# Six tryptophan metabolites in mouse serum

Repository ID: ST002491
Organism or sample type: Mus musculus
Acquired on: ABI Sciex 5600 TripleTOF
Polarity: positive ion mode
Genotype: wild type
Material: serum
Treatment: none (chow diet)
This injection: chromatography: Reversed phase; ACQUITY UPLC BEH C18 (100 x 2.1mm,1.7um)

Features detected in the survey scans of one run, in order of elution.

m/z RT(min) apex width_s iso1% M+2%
839.633 15.50 1.5e3 26 - -
797.520 15.50 1.3e3 18 - -
838.566 15.50 8.5e2 10 - -
623.452 15.50 6.3e2 26 - -
740.520 15.50 5.7e2 23 - -
584.414 15.54 2.6e3 13 - -
717.561 15.54 2.2e3 62 - -
796.603 15.54 1.9e3 16 - -
734.481 15.54 1.6e3 13 - -
941.706 15.54 1.5e3 16 - -
508.854 15.54 1.2e3 21 - -
631.489 15.54 1.2e3 49 - -
843.625 15.54 1.1e3 23 - -
552.504 15.54 1.0e3 18 - -
756.578 15.54 9.0e2 23 - -
945.732 15.54 9.0e2 21 - -
601.439 15.54 8.7e2 16 - -
788.610 15.54 6.9e2 26 - -
485.240 15.54 6.4e2 18 - -
688.484 15.54 5.7e2 23 - -
623.484 15.54 5.5e2 57 - -
78.999 15.54 4.5e2 54 - -
90.507 15.54 4.2e2 85 - -
320.162 15.54 3.9e2 23 - -
99.968 15.54 3.6e2 44 - -
606.395 15.58 1.8e3 26 49 -
840.639 15.58 1.4e3 26 - -
603.911 15.58 1.4e3 18 85 -
799.599 15.58 1.3e3 60 64 -
649.500 15.58 1.3e3 18 - -
698.975 15.58 1.2e3 23 79 -
701.953 15.58 1.1e3 18 - -
443.332 15.58 1.1e3 70 - -
627.530 15.58 9.9e2 49 - -
243.884 15.58 8.9e2 60 - -
705.600 15.58 8.2e2 23 - -
595.402 15.58 8.1e2 21 - -
794.034 15.58 8.1e2 13 - -
708.508 15.58 7.0e2 28 - -
493.387 15.58 4.8e2 36 - -
761.586 15.63 1.9e3 13 63 -
124.963 15.63 1.8e3 18 - -
677.458 15.63 1.4e3 31 - -
759.577 15.63 7.1e2 10 - -
680.442 15.63 6.7e2 10 - -
591.498 15.63 5.6e2 10 - -
389.260 15.63 4.9e2 23 - -
577.516 15.67 1.4e3 44 51 -
581.902 15.67 9.6e2 13 - -
603.532 15.67 9.1e2 39 - -
484.371 15.67 5.6e2 10 - -
643.525 15.67 5.5e2 10 - -
182.962 15.67 4.4e2 10 - -
309.131 15.71 1.7e3 26 - -
341.266 15.71 1.5e3 16 - -
584.381 15.71 9.9e2 10 - -
427.304 15.71 9.8e2 13 - -
363.310 15.71 7.6e2 26 - -
571.284 15.71 7.5e2 10 - -
98.961 15.71 7.3e2 62 - -
617.510 15.71 5.1e2 10 - -
473.344 15.76 2.0e3 10 - -
797.032 15.84 1.5e3 8 137 -
487.282 15.84 1.3e3 13 - -
536.364 15.84 1.2e3 18 - -
553.131 15.89 2.0e3 13 - -
341.196 15.89 8.8e2 13 - -
289.148 15.93 2.2e3 10 - -
518.319 15.93 2.0e3 18 - -
314.029 15.93 1.7e3 23 - -
677.454 15.97 2.0e3 10 - -
614.340 15.97 2.0e3 13 - -
544.336 16.02 2.2e3 10 - -
655.453 16.02 1.4e3 13 - -
367.334 16.02 1.0e3 8 - -
457.348 16.02 5.1e2 21 - -
283.262 16.06 1.3e3 10 - -
743.574 16.06 1.2e3 13 - -
531.349 16.10 1.6e3 13 - -
385.292 16.10 1.4e3 13 - -
341.266 16.10 1.3e3 13 - -
632.935 16.10 7.6e2 13 - -
347.195 16.15 1.7e3 10 - -
635.415 16.15 8.1e2 21 - -
637.302 16.15 4.1e2 26 - -
970.735 16.19 1.3e3 13 - -
801.613 16.19 9.8e2 31 - -
829.614 16.19 8.5e2 10 - -
756.632 16.19 8.0e2 52 74 -
704.212 16.19 7.1e2 31 - -
182.961 16.19 6.0e2 36 - -
399.249 16.19 5.5e2 28 - -
803.594 16.19 5.4e2 16 - -
755.500 16.19 5.3e2 18 - -
184.985 16.19 5.1e2 26 - -
805.618 16.19 4.7e2 16 - -
687.445 16.19 4.6e2 28 - -
99.969 16.19 3.9e2 16 - -
633.438 16.23 1.1e3 10 - -
623.483 16.23 1.0e3 23 - -
